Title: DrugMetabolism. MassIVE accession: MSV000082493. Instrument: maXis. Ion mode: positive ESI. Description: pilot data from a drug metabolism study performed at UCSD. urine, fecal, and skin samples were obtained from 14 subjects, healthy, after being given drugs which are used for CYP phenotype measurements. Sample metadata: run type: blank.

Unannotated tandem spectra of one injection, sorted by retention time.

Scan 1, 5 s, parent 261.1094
151.1110 78
186.9858 78
236.9437 66
237.9465 54
243.8880 84
261.1116 999

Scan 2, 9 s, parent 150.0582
84.9510 278
85.0588 262
105.0287 999
106.0341 172
131.9214 180
132.0977 188
150.0606 827

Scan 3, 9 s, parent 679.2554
300.9055 39
337.1044 396
338.1140 112
339.1144 41
365.1371 999
366.1418 126
386.8889 52
391.0141 47
414.9017 50
419.0439 56
469.1001 49
490.1372 56
518.8519 47
546.3497 66
592.4328 52
593.9005 43
644.5703 47
660.8806 41

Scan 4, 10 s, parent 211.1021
82.0213 80
85.0268 72
105.0148 69
105.0299 212
107.0827 44
123.1038 50
144.9572 52
149.0566 999
150.0608 124
151.0644 94
157.0489 58
180.9085 58

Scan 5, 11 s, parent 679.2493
149.0600 50
337.1034 446
338.1095 191
339.9596 50
364.8299 43
365.1368 999
366.1411 282
383.1465 46
449.4516 46
467.0208 78
470.1641 67
473.3295 56
476.5747 50
509.8568 97
516.5994 65
617.2141 48
622.0411 52
636.7241 56

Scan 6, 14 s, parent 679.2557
223.1336 34
320.0350 57
337.0373 32
337.1020 391
338.0619 39
338.1045 167
359.0439 52
364.9212 47
365.0500 32
365.1376 999
366.1409 278
369.3197 43
385.0498 34
444.8774 34
480.4514 48
509.6648 66
587.3964 48
668.9905 38

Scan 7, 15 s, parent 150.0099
79.0501 325
105.0296 999
106.0318 253
123.0113 409
127.0006 626
131.9957 253
150.0110 578

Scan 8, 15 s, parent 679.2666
149.0552 47
233.0890 45
337.1046 492
338.1044 241
339.1069 43
365.1367 999
366.1382 220
367.1466 40
429.4683 55
437.0827 47
441.3127 45
445.2171 55
506.1687 40
516.8061 70
522.5059 41
566.4950 66
573.0133 74
580.8912 51

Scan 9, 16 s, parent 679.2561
233.0736 49
337.1033 390
338.1061 156
361.1559 49
365.1379 999
365.2406 68
366.1420 244
403.0661 42
406.9777 46
456.7646 53
494.8158 42
497.1487 46
504.7929 49
541.9775 42
557.4292 44
614.4384 49
622.0563 57
625.4345 53

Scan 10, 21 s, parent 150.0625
105.0297 912
106.0341 168
114.9691 127
116.9742 148
122.0156 148
150.0597 999

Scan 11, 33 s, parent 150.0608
105.0276 333
130.9961 137
150.0583 999

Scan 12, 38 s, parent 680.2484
163.0716 42
285.0787 40
310.9989 52
337.1014 557
338.0983 133
339.8693 52
365.1350 999
366.1244 141
367.1184 40
367.1488 50
424.8441 52
508.9062 42
518.6238 46
520.0701 54
534.8842 46
570.9417 46
571.3834 64
664.0157 46

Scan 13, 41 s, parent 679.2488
243.0992 34
337.0676 46
337.1056 681
338.1009 136
364.2226 36
365.1392 999
366.1432 243
376.8607 34
379.0369 40
495.9040 38
560.8033 34
568.1016 42
593.7982 36
595.0762 38
610.8675 67
611.5560 50
620.4358 63
621.9565 40

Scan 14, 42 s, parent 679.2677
244.1020 41
260.0612 37
336.8557 30
337.1045 701
338.1053 134
365.0652 36
365.1377 999
366.1415 400
384.9514 34
467.0655 36
509.9275 39
526.8932 30
540.0151 36
561.7443 32
572.4446 41
622.0406 52
623.0428 36
659.8229 54

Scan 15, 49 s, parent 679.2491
270.9188 31
326.9136 44
337.1057 557
338.1058 49
339.1017 82
341.0941 27
365.1383 999
366.1355 252
367.1445 36
367.9258 39
386.4348 46
440.3185 34
533.8883 27
559.9446 34
567.6593 36
591.1218 39
629.0435 39
650.6860 51

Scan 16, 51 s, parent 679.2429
190.9901 48
331.0397 29
337.1064 627
338.1066 96
364.1888 31
365.0439 37
365.1357 999
366.1441 210
367.1349 96
408.1149 41
416.8952 31
443.0930 44
479.7668 37
501.9449 33
509.7733 37
525.0591 61
625.1930 39
665.0923 33

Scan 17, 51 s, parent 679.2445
173.0350 74
197.0079 42
337.1055 640
338.0947 104
363.1637 53
364.6541 49
365.1371 999
366.1406 254
366.1932 53
367.1411 109
367.1726 53
373.0728 65
469.3259 46
503.4215 49
512.8826 60
517.9043 44
587.1362 49
622.0295 74

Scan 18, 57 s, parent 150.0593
105.0318 389
116.9629 206
150.0572 999

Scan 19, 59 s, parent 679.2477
90.9748 45
307.0121 41
337.1040 315
338.0649 32
338.1068 103
355.2831 28
365.0605 31
365.1349 999
366.1411 155
367.1458 30
439.2588 38
464.9079 28
485.4537 42
526.1496 28
534.8673 28
548.9383 34
569.9295 30
585.9161 34

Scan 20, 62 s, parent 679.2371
335.8263 42
336.9509 49
337.1069 685
338.1030 70
365.1341 999
366.1385 338
366.1843 59
398.2884 75
423.8628 42
445.0072 47
446.0736 61
487.7747 63
496.9876 49
525.1097 42
535.8812 54
558.7455 66
592.3707 49
639.5128 49

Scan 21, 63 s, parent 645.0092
148.9804 500
336.8134 558
338.1113 470
392.8591 529
393.9612 706
410.8916 676
446.8962 500
469.0532 558
493.8650 676
498.8454 588
538.9788 470
554.2559 470
565.1725 999
582.8449 588
608.9504 999

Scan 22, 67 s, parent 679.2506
248.9135 30
249.0410 44
337.1041 714
338.0970 68
338.8989 29
358.9706 30
365.1352 999
366.1357 238
371.1264 47
441.1305 32
459.8576 27
474.5578 50
486.8173 29
556.0519 41
558.0856 29
566.8806 47
570.6912 30
615.3414 42

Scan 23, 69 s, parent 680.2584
258.8959 37
289.9213 49
337.1080 679
338.1017 84
365.1373 999
366.1387 215
432.9441 37
463.2109 47
516.0458 37
534.9836 47
559.0615 47
584.0352 43
587.1396 68
588.1124 39
594.6158 65
595.9719 39
606.7684 53
622.0420 37

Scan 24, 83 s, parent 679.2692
272.1107 35
315.0155 43
331.0393 30
337.1053 488
338.1129 48
365.1364 999
365.1884 50
365.8581 71
366.1369 138
366.1743 53
442.5058 39
451.6948 41
459.0280 37
493.9325 35
506.8678 48
546.8570 37
548.8651 32
585.6854 48

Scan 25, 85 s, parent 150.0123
105.0304 999
105.9603 238
128.0177 193
131.0802 238

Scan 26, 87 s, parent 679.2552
105.0306 59
289.0578 67
337.1060 475
338.1133 203
342.9256 48
365.0714 48
365.1401 999
366.1429 302
405.0269 44
411.0522 69
462.8374 48
497.0301 57
519.4258 46
537.7550 44
550.9507 50
559.3917 54
590.7453 67
671.9348 59

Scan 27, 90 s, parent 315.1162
105.0294 123
149.0568 999
150.0616 104
296.3593 23

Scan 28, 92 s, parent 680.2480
230.9997 32
249.1093 29
287.9380 29
336.6925 29
337.0511 29
337.1079 435
338.1081 129
339.0914 43
365.1373 999
366.1435 254
367.1415 85
443.0956 33
489.9941 30
530.8219 29
541.9885 36
547.9979 26
579.9053 29
623.0533 27

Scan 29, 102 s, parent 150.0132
105.0326 999
110.0050 304
110.9706 232
132.0020 579
150.0152 579

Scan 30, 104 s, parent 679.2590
300.9019 53
337.1055 642
338.1029 66
362.0292 41
365.1382 999
366.1393 214
385.0804 47
405.0143 45
424.7808 56
426.7857 41
507.0110 43
518.4446 41
518.9510 43
531.9003 66
532.4017 53
538.2863 45
538.8751 51
540.4206 58

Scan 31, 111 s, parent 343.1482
105.0313 302
163.0727 999
164.0702 77
187.0589 53
207.1782 56
266.9036 53
302.0016 51
319.0365 61
323.1457 67
341.2729 131

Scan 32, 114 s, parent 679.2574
203.0356 35
238.9957 39
288.9189 45
289.9983 47
337.0518 41
337.1034 569
338.1104 170
364.9007 39
365.1389 999
366.1047 37
366.1400 246
371.0897 37
389.0867 35
432.3983 39
498.8370 33
581.1251 31
622.0223 65
622.0883 39

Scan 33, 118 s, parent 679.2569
329.1007 39
337.1049 527
337.1439 74
338.1053 243
365.1358 999
366.0967 55
366.1416 278
450.8988 33
457.1485 35
479.7863 39
487.0853 53
518.0251 42
519.0848 39
521.5121 37
574.9894 39
593.4229 44
611.8462 35
639.0191 35

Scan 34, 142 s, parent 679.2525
337.1057 484
337.1587 34
338.1102 168
343.0236 24
365.1346 999
366.1371 359
367.1445 65
392.0990 32
436.0060 25
448.3519 24
455.0906 28
461.1146 28
518.9243 24
600.4660 28
609.2104 29
621.8770 28
622.0467 34
642.0180 30

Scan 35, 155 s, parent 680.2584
337.1057 495
338.0858 49
339.1145 27
364.1314 27
365.1357 999
366.1388 165
367.1399 37
378.0035 25
390.8919 39
444.6562 31
467.0244 31
475.8701 28
481.9521 30
516.4237 33
539.0760 27
560.5117 33
577.0294 29
625.1405 27

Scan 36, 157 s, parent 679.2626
171.0694 28
173.0225 35
225.0388 37
243.0970 33
337.1036 458
338.1090 91
365.1355 999
366.1389 283
442.5142 29
446.9578 34
475.1058 29
518.0494 29
521.0832 37
561.7194 35
569.0502 29
591.0507 30
594.9833 37
622.0286 68

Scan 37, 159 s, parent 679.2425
337.1036 579
338.1087 120
339.0260 38
345.1713 36
364.0087 46
365.1359 999
365.4427 38
366.1364 311
366.8019 44
367.1385 98
405.0648 73
415.0238 43
487.4499 84
504.9250 55
517.0930 51
567.1205 52
592.7576 55
622.0328 60

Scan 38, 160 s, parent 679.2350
265.0045 39
306.0098 31
325.9945 33
337.1017 620
338.1108 146
354.8766 46
365.1345 999
366.1405 203
367.1530 89
383.1937 38
434.9575 34
474.0458 34
490.9774 44
538.9078 47
590.5059 43
608.9013 47
619.0414 39
648.9952 40

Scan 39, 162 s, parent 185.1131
74.9311 47
84.9547 61
125.9701 47
131.9717 64
159.9632 108
161.0113 55
161.9656 64
163.1100 114
164.1151 67
170.0586 67
172.0417 64
178.9945 61
179.0421 70
179.9739 47
181.9528 52
182.1231 76
185.1131 999

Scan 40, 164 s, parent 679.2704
191.0221 26
215.0544 26
230.0689 26
325.9087 26
337.1051 473
338.1044 86
338.1512 24
365.1364 999
365.1938 58
366.0951 34
366.1422 236
367.1494 32
373.2568 26
402.4700 26
406.1572 26
458.8655 29
522.0323 25
618.0114 26

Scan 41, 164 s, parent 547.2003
182.9309 27
231.0564 38
233.0765 145
234.0802 29
255.0606 36
266.9105 33
337.0331 29
337.1051 999
337.9196 28
338.1063 167
339.1283 39
437.0240 38
453.9665 29
484.1043 36
486.8629 36
496.0301 29
501.6093 42
539.7607 38

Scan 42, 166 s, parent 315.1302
95.0785 30
105.0290 105
106.0322 20
149.0569 999
150.0620 120

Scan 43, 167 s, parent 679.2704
79.0445 36
102.0446 31
131.0820 33
325.1305 28
337.1069 467
338.1054 59
338.1342 29
362.2849 29
365.1347 999
366.1394 182
379.2171 26
447.9546 26
489.0478 30
522.6440 33
524.4792 28
596.8754 26
611.9340 31
622.0138 32

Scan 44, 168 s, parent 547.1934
149.0590 29
151.0009 27
233.0796 142
234.0871 29
285.0425 31
295.0279 28
337.1049 999
338.1115 133
342.0591 24
347.1180 34
364.9939 22
391.0935 33
413.4833 27
429.4995 26
447.4379 25
496.0949 24
496.9176 41
501.5648 70

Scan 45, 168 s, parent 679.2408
261.1114 34
328.0224 32
337.1055 350
338.1122 130
365.1382 999
365.1849 33
366.1399 259
366.1748 87
390.9050 28
399.0554 31
405.0218 29
422.8990 31
439.4707 34
458.9597 43
520.9037 42
589.6378 29
593.6713 31
665.1778 31

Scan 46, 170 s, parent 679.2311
292.1204 39
314.1390 40
333.1977 45
337.1062 418
338.1107 74
339.0665 44
341.2979 34
365.1353 999
366.1345 276
367.1511 45
367.2068 30
532.9902 57
539.5523 34
542.9716 34
564.9700 34
611.2180 30
644.9346 33
667.2929 38

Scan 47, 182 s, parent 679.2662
267.0225 27
302.1676 29
337.1032 500
338.1084 58
339.1109 21
365.1360 999
365.2091 33
366.1413 162
367.1393 39
407.0590 21
419.1251 22
469.4233 22
480.2312 22
493.5853 22
538.9973 23
574.0298 24
585.8119 21
622.0370 31

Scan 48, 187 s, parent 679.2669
193.0510 51
243.1066 38
303.9364 29
329.0431 40
334.0376 32
337.0690 42
337.1050 753
338.1067 163
365.0754 29
365.1358 999
366.0715 38
366.1365 448
367.1294 56
468.8622 29
507.0495 34
547.0687 32
550.0073 33
622.0597 62

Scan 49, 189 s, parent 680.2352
287.1570 32
337.1053 539
337.8542 28
338.1035 50
339.1110 30
341.9732 30
349.9657 26
365.1350 999
366.1407 278
367.1413 60
443.0161 32
464.4034 30
529.0051 34
532.8453 26
552.3972 31
572.8818 29
606.9077 34
619.0501 30

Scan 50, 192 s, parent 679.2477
83.0439 28
130.9988 28
243.0942 28
245.1276 29
337.1057 530
338.1047 52
338.1582 29
339.1163 46
351.1698 27
365.1365 999
366.1381 253
366.1694 64
395.6754 28
402.2502 37
430.9283 31
450.0815 27
557.3597 29
622.0250 49

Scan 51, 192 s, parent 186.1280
89.0371 72
121.0634 87
122.9080 72
127.0886 145
145.1044 168
146.9568 75
148.9592 96
159.9774 96
161.0992 67
163.0008 75
163.1120 999
164.9634 67
171.0435 72
172.9755 78
180.0229 75
181.1236 469
182.1200 70
186.1300 455

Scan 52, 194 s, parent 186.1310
76.9985 55
84.9589 82
93.0330 142
105.9355 70
118.9396 55
125.9888 53
127.0877 130
145.1003 539
146.1097 49
153.9532 45
163.1127 999
164.1136 80
164.9825 51
173.0119 64
173.1176 47
181.1231 475
181.9442 113
186.1283 86

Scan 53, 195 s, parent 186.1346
75.0223 106
84.9571 106
105.0390 61
113.9642 167
118.9984 55
127.0915 199
145.1033 138
163.1148 999
164.0640 145
164.1033 64
169.1242 67
170.9968 67
179.9596 96
181.0322 90
181.1215 569
182.1265 77

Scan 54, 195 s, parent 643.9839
331.9126 625
334.0947 925
337.1134 849
394.9297 750
397.9506 674
401.4768 575
412.9540 725
413.9391 575
434.0857 599
461.1093 874
472.8878 625
512.1704 625
541.8354 599
542.8900 650
569.0632 725
588.9737 599
603.0371 650
642.0254 999

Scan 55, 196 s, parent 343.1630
105.0308 236
137.0526 38
146.9726 35
149.0568 50
163.0737 999
164.0810 134
183.0964 42
196.8714 44
201.0206 69
211.0867 48
258.9760 31
262.9750 33
268.9202 50
273.0625 50
285.1015 40
286.0004 63
296.0957 61
296.8778 48

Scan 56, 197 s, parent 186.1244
101.0054 85
127.0938 135
131.9727 62
145.0890 72
145.1208 70
154.9603 98
155.0523 75
162.0354 78
162.9875 54
163.0052 109
163.0634 78
163.1122 999
180.9520 80
180.9928 62
181.1214 205
182.1244 145

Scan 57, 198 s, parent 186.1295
76.9985 51
89.0389 58
105.0331 77
115.0356 43
122.9049 49
127.0952 130
133.0130 73
143.9951 64
145.0825 56
147.0967 51
163.1125 999
163.9381 70
164.1164 88
164.9887 94
180.0140 47
181.1234 310
182.1218 55
186.1272 169

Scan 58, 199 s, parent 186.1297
75.0205 73
92.9434 51
99.0738 80
121.0624 53
127.0888 315
128.0903 87
128.9447 53
134.9657 60
136.9498 53
143.9913 57
145.1021 234
149.0089 53
152.0645 80
161.0936 69
162.0119 85
163.1131 999
181.1233 386
186.1283 220

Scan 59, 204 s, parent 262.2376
101.0579 999
130.9964 565
139.0697 320
154.9911 471
164.9175 302
178.1666 415
178.9391 396
179.1532 509
181.0086 565
187.0073 320
188.9869 434
189.0077 622
214.2143 565
215.0322 358
219.1238 603
220.0284 358
262.2378 697

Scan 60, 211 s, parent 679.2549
322.9662 21
337.1074 419
338.1051 125
365.1355 999
366.1421 193
367.1477 29
450.9388 23
579.8875 30
584.9958 21
609.2585 26

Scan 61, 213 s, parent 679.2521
216.0288 42
226.9628 40
287.1020 30
312.6993 33
337.1057 438
338.1042 65
365.1391 999
366.1403 233
367.1496 55
367.8285 40
391.1219 46
541.9731 31
568.5718 29
585.0580 33
619.0941 33
636.9836 33
639.0061 29
641.0234 31

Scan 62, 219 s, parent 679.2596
143.0101 31
243.1007 26
269.0498 31
333.8869 26
337.1064 356
338.1058 78
338.1751 28
365.1356 999
366.1411 174
367.1512 28
384.8813 28
461.1150 26
475.0272 30
503.0107 28
543.0500 38
553.9871 26
592.0104 36
622.0357 25

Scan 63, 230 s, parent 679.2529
90.9719 29
231.0238 23
251.0424 35
268.9639 27
279.0576 32
337.1046 391
338.1108 69
339.1147 27
341.0497 33
365.1379 999
366.1389 184
408.0557 29
413.8459 26
419.1137 27
550.5392 29
560.9454 30
613.0536 27
616.5197 48

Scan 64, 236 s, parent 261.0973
130.9973 515
228.0508 999
238.0381 969
259.1525 787

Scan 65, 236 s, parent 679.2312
337.0417 29
337.1053 378
338.1089 69
354.9403 43
363.0781 31
365.1360 999
366.1430 176
367.1501 58
385.8083 31
407.0691 36
409.0619 31
424.9219 35
453.0108 30
554.5977 31
571.9449 33
595.1672 30
615.0147 31
627.0014 36

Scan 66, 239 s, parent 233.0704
105.0312 513
137.0177 756
149.0463 432
161.0607 675
191.9362 459
193.9982 567
197.0096 513
215.0221 594
218.0685 756
222.0621 999

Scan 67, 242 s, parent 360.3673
91.0480 43
123.0605 88
151.0119 72
163.0738 252
164.0729 46
254.8891 46
268.2967 174
269.3036 99
274.0261 80
276.9305 48
292.9074 43
315.0670 80
316.9771 46
358.2460 46
360.3631 999

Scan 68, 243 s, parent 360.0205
105.0314 274
163.0740 670
189.0538 286
191.0304 274
232.0818 242
264.1558 242
268.3000 999
283.0307 263
299.1831 263
312.0305 231
325.8916 286
341.3625 198
350.3333 198
358.0668 242

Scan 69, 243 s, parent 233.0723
105.0295 643
160.9922 260
173.0785 274
179.0000 451
180.9469 383
197.0082 547
209.0694 999
210.0573 342
211.0402 287
215.0199 274
215.0923 246
217.9864 383

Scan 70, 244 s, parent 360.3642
163.0706 324
182.1023 134
185.0607 56
210.1389 77
212.9845 95
214.0451 95
233.0784 56
246.9764 54
268.2899 152
268.7941 59
272.8775 62
283.0270 65
297.0396 71
297.9800 65
304.0005 54
305.1284 95
338.0881 56
360.3657 999

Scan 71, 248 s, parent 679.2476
149.0217 26
149.0540 29
214.9519 29
312.1255 31
337.1017 408
338.1075 146
365.1382 999
366.1417 313
367.1450 45
379.0219 28
424.1630 23
472.5226 23
486.4849 29
514.0842 24
526.0865 32
632.0060 34
647.2441 23
647.4958 24

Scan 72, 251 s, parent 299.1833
111.1142 35
177.0423 24
179.0990 25
182.9666 28
195.1241 39
209.8858 27
215.0233 26
233.8378 39
236.8770 25
253.1750 41
254.1806 31
259.9938 22
265.1290 27
278.9017 40
283.9311 22
286.0350 22
297.1332 22
299.1825 999

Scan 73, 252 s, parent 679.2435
159.0061 32
191.0031 29
321.1236 43
337.1042 760
338.1233 91
365.0161 42
365.1362 999
366.1408 304
367.1367 49
465.9518 31
502.4878 35
511.9246 30
595.0734 32
622.1335 32
626.0292 31
634.0590 30
638.2945 30
664.2263 31

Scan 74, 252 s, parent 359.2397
91.0503 375
149.0924 284
163.0676 545
198.9210 216
232.0786 204
274.0090 272
288.9524 193
322.8954 284
323.7147 318
340.2386 454
341.2286 545
341.3653 272
357.2130 238
359.2437 999
